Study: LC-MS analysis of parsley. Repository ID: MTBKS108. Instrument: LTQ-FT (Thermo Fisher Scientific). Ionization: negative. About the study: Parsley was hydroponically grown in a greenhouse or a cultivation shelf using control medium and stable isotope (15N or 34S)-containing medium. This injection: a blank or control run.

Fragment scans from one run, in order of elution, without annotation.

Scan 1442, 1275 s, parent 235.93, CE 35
++++ (above 60% of base peak): 145.91 191.77 | +++ (25-60%): 221.03 | ++ (5-25%): 147.93

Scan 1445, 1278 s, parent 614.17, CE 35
++++ (above 60% of base peak): 568.08 596.17 605.97 606.88 | +++ (25-60%): 525.62 569.98 591.89 593.03 597.22 605.20 614.02 | ++ (5-25%): 468.21 523.06 523.85

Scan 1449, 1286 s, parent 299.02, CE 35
++++ (above 60% of base peak): 253.06 | + (below 5%): 255.01

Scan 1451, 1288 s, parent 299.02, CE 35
++++ (above 60% of base peak): 253.10

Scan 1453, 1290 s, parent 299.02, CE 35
++++ (above 60% of base peak): 253.07

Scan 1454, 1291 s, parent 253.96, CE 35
++++ (above 60% of base peak): 207.96 | +++ (25-60%): 207.22 217.95 236.01 | ++ (5-25%): 215.95 | + (below 5%): 209.88

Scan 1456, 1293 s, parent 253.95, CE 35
++++ (above 60% of base peak): 208.07 | +++ (25-60%): 207.40 217.92 235.94 | ++ (5-25%): 194.12 237.99 239.19 | + (below 5%): 192.14 209.10 215.97

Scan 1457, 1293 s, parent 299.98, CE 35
++++ (above 60% of base peak): 254.06 | ++ (5-25%): 253.07 | + (below 5%): 115.03 255.81 272.15

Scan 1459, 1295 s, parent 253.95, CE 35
++++ (above 60% of base peak): 208.03 217.84 235.97 | +++ (25-60%): 207.11 | ++ (5-25%): 216.04 238.98 | + (below 5%): 169.07

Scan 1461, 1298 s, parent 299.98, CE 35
++++ (above 60% of base peak): 254.04 | ++ (5-25%): 201.18 226.98 236.92 253.08 262.14 281.87 | + (below 5%): 228.00 263.90 297.39

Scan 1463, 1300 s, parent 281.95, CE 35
++++ (above 60% of base peak): 235.89 | + (below 5%): 264.10

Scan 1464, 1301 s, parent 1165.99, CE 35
++++ (above 60% of base peak): 1005.94 | ++ (5-25%): 1165.96

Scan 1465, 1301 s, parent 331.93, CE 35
++++ (above 60% of base peak): 285.90 | ++ (5-25%): 240.04 | + (below 5%): 260.10 313.19 314.41

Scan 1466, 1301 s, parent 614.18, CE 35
++++ (above 60% of base peak): 597.07 606.60 | +++ (25-60%): 398.13 458.78 567.73 570.17 591.44 | ++ (5-25%): 596.19

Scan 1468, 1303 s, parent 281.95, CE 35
++++ (above 60% of base peak): 236.01 | + (below 5%): 238.15 246.03

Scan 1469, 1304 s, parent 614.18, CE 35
++++ (above 60% of base peak): 595.79 | +++ (25-60%): 483.72 525.70 605.18 | ++ (5-25%): 568.08 569.11 584.84 586.89

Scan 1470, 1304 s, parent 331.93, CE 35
++++ (above 60% of base peak): 285.89 | ++ (5-25%): 239.90 | + (below 5%): 270.01

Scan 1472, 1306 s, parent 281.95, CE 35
++++ (above 60% of base peak): 235.88 | + (below 5%): 237.99

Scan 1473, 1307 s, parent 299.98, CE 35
++++ (above 60% of base peak): 254.19 | +++ (25-60%): 253.27 | ++ (5-25%): 208.04 255.73 | + (below 5%): 262.06 264.09 280.99

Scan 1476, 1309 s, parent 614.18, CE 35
++++ (above 60% of base peak): 595.94 | +++ (25-60%): 543.71 568.03 570.37 614.18 | ++ (5-25%): 265.55

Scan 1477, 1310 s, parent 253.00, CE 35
++++ (above 60% of base peak): 206.96

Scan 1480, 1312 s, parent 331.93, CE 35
++++ (above 60% of base peak): 285.89 | ++ (5-25%): 239.97 295.93 | + (below 5%): 238.20

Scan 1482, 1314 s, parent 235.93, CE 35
++++ (above 60% of base peak): 145.94 | +++ (25-60%): 192.09 221.01 | ++ (5-25%): 147.99 191.47 | + (below 5%): 190.01

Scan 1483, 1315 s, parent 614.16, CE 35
++++ (above 60% of base peak): 552.46 591.41 | +++ (25-60%): 551.53 567.29 568.02 | ++ (5-25%): 429.55 493.81 524.09 570.53 596.92

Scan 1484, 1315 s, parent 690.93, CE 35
++++ (above 60% of base peak): 658.61 673.06 | +++ (25-60%): 682.14 | ++ (5-25%): 309.24 592.02 672.15

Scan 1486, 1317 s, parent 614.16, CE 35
++++ (above 60% of base peak): 552.98 604.72 | +++ (25-60%): 542.47 574.06 | ++ (5-25%): 596.71

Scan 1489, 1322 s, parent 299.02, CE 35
++++ (above 60% of base peak): 253.08

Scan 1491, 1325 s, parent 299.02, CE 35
++++ (above 60% of base peak): 253.01

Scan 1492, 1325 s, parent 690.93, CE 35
++++ (above 60% of base peak): 602.42 644.76 672.88 | +++ (25-60%): 623.73 636.86 | ++ (5-25%): 690.54

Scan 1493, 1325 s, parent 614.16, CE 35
++++ (above 60% of base peak): 524.75 560.25 568.06 591.26 | +++ (25-60%): 551.83 567.39 578.02 | ++ (5-25%): 586.12 596.94

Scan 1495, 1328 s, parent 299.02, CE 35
++++ (above 60% of base peak): 253.08

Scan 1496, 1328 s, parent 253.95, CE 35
++++ (above 60% of base peak): 208.06 | +++ (25-60%): 206.91 217.99 235.97 | ++ (5-25%): 210.04 215.92

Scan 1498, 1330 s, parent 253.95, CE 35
++++ (above 60% of base peak): 207.29 208.13 | +++ (25-60%): 218.01 235.96 | ++ (5-25%): 190.82 223.82

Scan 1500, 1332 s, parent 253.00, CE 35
++++ (above 60% of base peak): 207.01

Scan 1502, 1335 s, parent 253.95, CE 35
++++ (above 60% of base peak): 208.06 217.97 235.93 | +++ (25-60%): 207.10 | ++ (5-25%): 122.83 209.12 210.08 215.72 | + (below 5%): 141.81 199.89

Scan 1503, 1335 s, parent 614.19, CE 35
++++ (above 60% of base peak): 371.76 572.81 581.92 | +++ (25-60%): 528.64 577.61 598.95 | ++ (5-25%): 542.02 549.82 560.25

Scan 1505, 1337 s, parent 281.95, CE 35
++++ (above 60% of base peak): 235.93 | ++ (5-25%): 246.06

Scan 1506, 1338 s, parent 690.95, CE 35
++++ (above 60% of base peak): 637.99 644.85 | +++ (25-60%): 672.79 690.71

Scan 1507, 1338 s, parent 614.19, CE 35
++++ (above 60% of base peak): 592.13 | +++ (25-60%): 596.43 600.64 605.41 | ++ (5-25%): 218.07 543.19 585.38

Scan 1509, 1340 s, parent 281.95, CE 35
++++ (above 60% of base peak): 235.89 | + (below 5%): 237.89

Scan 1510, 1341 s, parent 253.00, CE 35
++++ (above 60% of base peak): 207.06

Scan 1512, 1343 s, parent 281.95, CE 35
++++ (above 60% of base peak): 235.91 | + (below 5%): 245.93

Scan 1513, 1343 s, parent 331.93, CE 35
++++ (above 60% of base peak): 285.97 | ++ (5-25%): 240.01 | + (below 5%): 303.88

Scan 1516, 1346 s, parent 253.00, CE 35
++++ (above 60% of base peak): 207.07

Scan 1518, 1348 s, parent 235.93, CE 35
++++ (above 60% of base peak): 145.86 | +++ (25-60%): 192.01 | ++ (5-25%): 191.40 221.01 | + (below 5%): 147.97

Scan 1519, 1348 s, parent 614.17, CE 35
++++ (above 60% of base peak): 576.95 586.93 | +++ (25-60%): 384.47 515.57 550.87 552.84 | ++ (5-25%): 525.18 568.83 570.79 591.55

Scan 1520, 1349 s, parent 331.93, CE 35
++++ (above 60% of base peak): 285.99 | ++ (5-25%): 239.90 288.01 | + (below 5%): 235.76 304.02 314.00

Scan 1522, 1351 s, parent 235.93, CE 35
++++ (above 60% of base peak): 145.92 | +++ (25-60%): 191.92 | ++ (5-25%): 147.89 221.02

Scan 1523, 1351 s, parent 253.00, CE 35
++++ (above 60% of base peak): 206.98

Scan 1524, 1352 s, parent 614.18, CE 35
++++ (above 60% of base peak): 567.82 569.97 595.97 | +++ (25-60%): 583.67 596.66 | ++ (5-25%): 468.01 528.85 579.79

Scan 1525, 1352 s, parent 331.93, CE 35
++++ (above 60% of base peak): 286.00 | ++ (5-25%): 240.04 303.29 314.03 | + (below 5%): 288.15

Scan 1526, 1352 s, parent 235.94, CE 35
++++ (above 60% of base peak): 145.93 191.92 | +++ (25-60%): 220.94 | ++ (5-25%): 147.97

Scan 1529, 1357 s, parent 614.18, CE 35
++++ (above 60% of base peak): 577.87 | +++ (25-60%): 464.23 482.13 523.79 529.78 | ++ (5-25%): 391.98 468.05 477.95 497.96 540.13 543.95 567.20 567.99 570.60

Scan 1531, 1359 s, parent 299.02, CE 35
++++ (above 60% of base peak): 253.00 | + (below 5%): 207.06

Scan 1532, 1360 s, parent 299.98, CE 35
++++ (above 60% of base peak): 253.96 | ++ (5-25%): 256.04 | + (below 5%): 229.19

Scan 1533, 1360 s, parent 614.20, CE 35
++++ (above 60% of base peak): 595.83 | +++ (25-60%): 591.13 | ++ (5-25%): 523.77 552.68 561.22 563.92 568.71 570.01 572.89 583.87 586.72 596.75 | + (below 5%): 503.15

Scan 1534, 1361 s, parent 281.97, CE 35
++++ (above 60% of base peak): 235.90 | + (below 5%): 238.03 245.92 263.91

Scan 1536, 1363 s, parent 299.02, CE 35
++++ (above 60% of base peak): 253.02

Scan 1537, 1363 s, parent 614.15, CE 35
++++ (above 60% of base peak): 604.69 | +++ (25-60%): 568.99 582.32 590.44 | ++ (5-25%): 543.13 555.71 570.55 573.67 578.50 588.90 596.84 607.36 | + (below 5%): 569.76

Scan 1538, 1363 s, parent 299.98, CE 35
++++ (above 60% of base peak): 254.04 | ++ (5-25%): 252.95 255.64 282.22 | + (below 5%): 212.44

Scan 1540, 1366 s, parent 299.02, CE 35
++++ (above 60% of base peak): 252.98

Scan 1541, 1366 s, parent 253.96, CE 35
++++ (above 60% of base peak): 208.02 236.05 | +++ (25-60%): 206.94 217.90 | ++ (5-25%): 216.15 224.05 239.01 | + (below 5%): 192.20 209.01 210.20

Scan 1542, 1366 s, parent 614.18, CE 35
++++ (above 60% of base peak): 460.48 469.75 551.88 | +++ (25-60%): 596.67 | ++ (5-25%): 569.05

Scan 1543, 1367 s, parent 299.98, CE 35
++++ (above 60% of base peak): 254.10 | ++ (5-25%): 252.99 255.87 283.15 | + (below 5%): 213.83 263.90

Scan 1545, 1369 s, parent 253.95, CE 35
++++ (above 60% of base peak): 207.98 236.00 | +++ (25-60%): 207.01 | ++ (5-25%): 206.02 215.87 218.01 226.22 | + (below 5%): 209.95 210.83 238.65 239.97

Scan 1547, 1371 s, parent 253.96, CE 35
++++ (above 60% of base peak): 208.01 | +++ (25-60%): 235.92 | ++ (5-25%): 209.82 215.82 217.91 239.96 | + (below 5%): 239.18

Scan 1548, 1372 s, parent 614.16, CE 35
++++ (above 60% of base peak): 568.10 595.52 | +++ (25-60%): 523.86 525.70 565.89 577.77 596.37 | ++ (5-25%): 569.04 570.00 588.84

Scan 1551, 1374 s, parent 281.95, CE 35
++++ (above 60% of base peak): 235.93 | + (below 5%): 238.08 263.89

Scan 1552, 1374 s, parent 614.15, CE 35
++++ (above 60% of base peak): 545.92 591.75 597.09 | +++ (25-60%): 529.86 551.95 552.63 567.74 605.12 | ++ (5-25%): 568.84 585.03

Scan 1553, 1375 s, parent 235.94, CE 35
++++ (above 60% of base peak): 145.84 | +++ (25-60%): 191.86 | ++ (5-25%): 147.98 221.01

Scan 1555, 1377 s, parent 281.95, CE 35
++++ (above 60% of base peak): 235.93 | + (below 5%): 238.05

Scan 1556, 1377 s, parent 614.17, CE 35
++++ (above 60% of base peak): 614.35 | +++ (25-60%): 595.52 | ++ (5-25%): 522.10 523.77 527.03 555.18 567.12 569.17 584.79 591.01 596.45 604.67 | + (below 5%): 475.68 545.83

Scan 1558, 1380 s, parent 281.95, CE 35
++++ (above 60% of base peak): 235.93 | + (below 5%): 263.88

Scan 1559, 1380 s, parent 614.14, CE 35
++++ (above 60% of base peak): 561.11 567.62 568.89 585.64 596.33 | +++ (25-60%): 532.01 532.84 551.82 606.69 | ++ (5-25%): 584.72 596.98 605.59

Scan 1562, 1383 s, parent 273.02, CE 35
++++ (above 60% of base peak): 227.10 | ++ (5-25%): 257.94 | + (below 5%): 180.84 228.88 255.11

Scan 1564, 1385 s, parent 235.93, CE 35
++++ (above 60% of base peak): 145.90 191.82 | +++ (25-60%): 220.93 | ++ (5-25%): 147.96

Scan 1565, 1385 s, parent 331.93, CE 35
++++ (above 60% of base peak): 285.94 | ++ (5-25%): 239.97 313.82 318.62 | + (below 5%): 304.01

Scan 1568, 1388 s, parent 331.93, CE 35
++++ (above 60% of base peak): 285.93 | ++ (5-25%): 239.85 313.98 317.23 | + (below 5%): 237.07 287.72

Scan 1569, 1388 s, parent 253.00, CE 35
++++ (above 60% of base peak): 207.00

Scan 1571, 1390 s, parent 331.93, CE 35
++++ (above 60% of base peak): 285.88 | ++ (5-25%): 239.85 | + (below 5%): 296.87 323.56

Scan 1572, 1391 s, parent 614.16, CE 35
++++ (above 60% of base peak): 595.86 | +++ (25-60%): 538.14 583.36 584.97 604.52 | ++ (5-25%): 241.40 552.43 568.44 569.82 598.12

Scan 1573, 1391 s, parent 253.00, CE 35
++++ (above 60% of base peak): 207.02

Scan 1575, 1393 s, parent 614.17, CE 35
++++ (above 60% of base peak): 467.03 590.91 | +++ (25-60%): 479.26 545.77 559.04 570.03 586.88 | ++ (5-25%): 388.98 570.74 597.80

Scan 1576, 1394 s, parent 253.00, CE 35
++++ (above 60% of base peak): 206.98

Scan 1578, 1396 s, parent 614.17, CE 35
++++ (above 60% of base peak): 595.53 596.23 | +++ (25-60%): 521.86 590.84 | ++ (5-25%): 553.02 559.40 570.32

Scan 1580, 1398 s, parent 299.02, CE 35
++++ (above 60% of base peak): 253.07

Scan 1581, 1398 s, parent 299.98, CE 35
++++ (above 60% of base peak): 254.05 | ++ (5-25%): 253.34 255.88 264.00 | + (below 5%): 254.71 261.71 281.82 283.12

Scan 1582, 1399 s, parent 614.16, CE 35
++++ (above 60% of base peak): 523.71 567.73 585.90 595.86 597.12 | +++ (25-60%): 531.96 568.71 570.78 | ++ (5-25%): 590.74

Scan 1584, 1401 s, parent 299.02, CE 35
++++ (above 60% of base peak): 253.08

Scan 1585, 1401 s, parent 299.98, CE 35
++++ (above 60% of base peak): 253.95 | ++ (5-25%): 208.05 255.87 281.91 | + (below 5%): 284.75

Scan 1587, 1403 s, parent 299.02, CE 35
++++ (above 60% of base peak): 253.08
